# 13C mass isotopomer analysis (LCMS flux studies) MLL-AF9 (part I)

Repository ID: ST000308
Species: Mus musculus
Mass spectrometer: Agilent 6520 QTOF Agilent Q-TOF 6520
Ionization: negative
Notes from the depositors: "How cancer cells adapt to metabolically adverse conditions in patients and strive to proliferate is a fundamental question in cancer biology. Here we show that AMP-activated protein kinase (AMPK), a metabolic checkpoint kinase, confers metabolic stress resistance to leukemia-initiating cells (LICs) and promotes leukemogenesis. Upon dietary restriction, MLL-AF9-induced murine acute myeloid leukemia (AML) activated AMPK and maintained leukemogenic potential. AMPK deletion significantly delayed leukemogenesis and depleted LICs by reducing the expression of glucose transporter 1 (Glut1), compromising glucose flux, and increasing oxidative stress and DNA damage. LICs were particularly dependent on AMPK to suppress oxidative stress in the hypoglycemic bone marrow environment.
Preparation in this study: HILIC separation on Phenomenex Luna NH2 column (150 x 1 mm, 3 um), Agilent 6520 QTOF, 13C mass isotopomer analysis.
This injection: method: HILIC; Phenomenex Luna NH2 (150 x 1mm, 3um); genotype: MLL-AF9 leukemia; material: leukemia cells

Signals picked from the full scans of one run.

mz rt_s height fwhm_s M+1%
662.569 128 2.5e3 7 -
714.593 128 1.9e3 10 -
615.540 128 1.9e3 7 -
756.561 128 1.8e3 8 -
612.556 128 1.7e3 7 -
636.544 128 1.6e3 8 -
767.609 128 1.3e3 16 -
665.301 128 1.2e3 17 -
599.366 129 4.8e3 17 46
862.654 129 3.5e3 20 78
601.230 129 2.5e3 10 -
613.360 130 5.4e3 18 32
693.586 130 1.9e3 10 -
793.604 130 1.7e3 10 -
639.539 130 1.2e3 8 -
869.185 131 5.7e3 10 58
868.186 131 4.7e3 8 -
634.526 131 3.6e3 4 -
614.548 131 2.9e3 10 -
739.567 131 2.0e3 14 -
771.635 131 1.9e3 10 61
388.152 131 1.8e3 9 -
737.337 132 5.5e3 16 -
867.187 132 4.9e3 9 -
437.310 132 4.8e3 9 -
1015.223 132 3.9e3 11 94
717.583 132 2.7e3 11 -
591.316 132 2.1e3 12 -
277.065 132 2.1e3 8 -
828.574 132 1.6e3 16 -
739.576 132 1.6e3 13 -
523.352 132 1.2e3 15 -
708.607 133 5.2e3 17 64
211.132 133 4.4e3 9 -
670.588 133 4.4e3 15 -
739.336 133 4.2e3 16 -
756.550 133 1.9e3 6 -
589.468 133 1.4e3 10 -
128.034 133 1.4e3 26 -
806.982 133 1.3e3 8 -
671.268 133 1.3e3 6 -
640.578 134 5.2e3 18 -
744.615 134 2.1e3 8 -
597.352 134 1.7e3 15 -
738.340 135 3.3e3 16 -
647.498 135 1.5e3 10 -
799.551 135 1.2e3 8 -
686.594 136 5.4e3 22 -
687.563 136 5.2e3 8 -
390.828 136 5.1e3 9 -
617.484 136 4.6e3 21 61
422.793 136 3.3e3 10 -
745.624 136 3.1e3 13 52
426.787 136 3.1e3 11 -
392.826 136 3.1e3 7 -
408.155 136 2.8e3 10 -
455.058 136 2.6e3 6 -
615.513 136 2.2e3 5 -
740.337 136 2.2e3 14 -
827.574 136 2.1e3 16 -
671.579 136 1.8e3 14 -
672.581 136 1.6e3 18 -
471.110 136 1.3e3 6 -
661.511 137 5.6e3 12 -
805.985 137 5.5e3 15 -
753.556 137 4.6e3 28 62
388.830 137 4.3e3 9 -
397.092 137 4.1e3 7 -
424.789 137 3.9e3 9 -
695.173 137 3.8e3 8 47
674.578 137 2.7e3 9 -
749.602 137 2.7e3 13 -
741.609 137 2.6e3 17 -
386.830 137 2.1e3 9 -
589.170 137 2.1e3 9 -
385.064 137 2.0e3 6 -
727.993 137 2.0e3 20 -
773.638 137 1.8e3 5 -
639.527 137 1.8e3 5 -
339.324 137 1.7e3 7 -
719.593 137 1.6e3 16 -
195.138 137 1.6e3 7 -
645.507 137 1.6e3 7 -
775.621 137 1.6e3 21 -
829.564 137 1.5e3 12 -
982.989 137 1.4e3 15 -
661.353 137 1.3e3 10 -
733.577 137 1.3e3 20 -
685.433 138 4.7e3 7 59
649.457 138 3.8e3 7 -
575.116 138 3.3e3 6 -
383.066 138 3.2e3 6 -
455.324 138 2.7e3 16 -
446.132 138 2.5e3 4 -
469.120 138 2.4e3 5 -
346.120 138 2.2e3 7 -
553.192 138 2.1e3 23 -
275.104 138 2.1e3 11 -
249.159 138 1.8e3 10 -
199.134 138 1.7e3 8 -
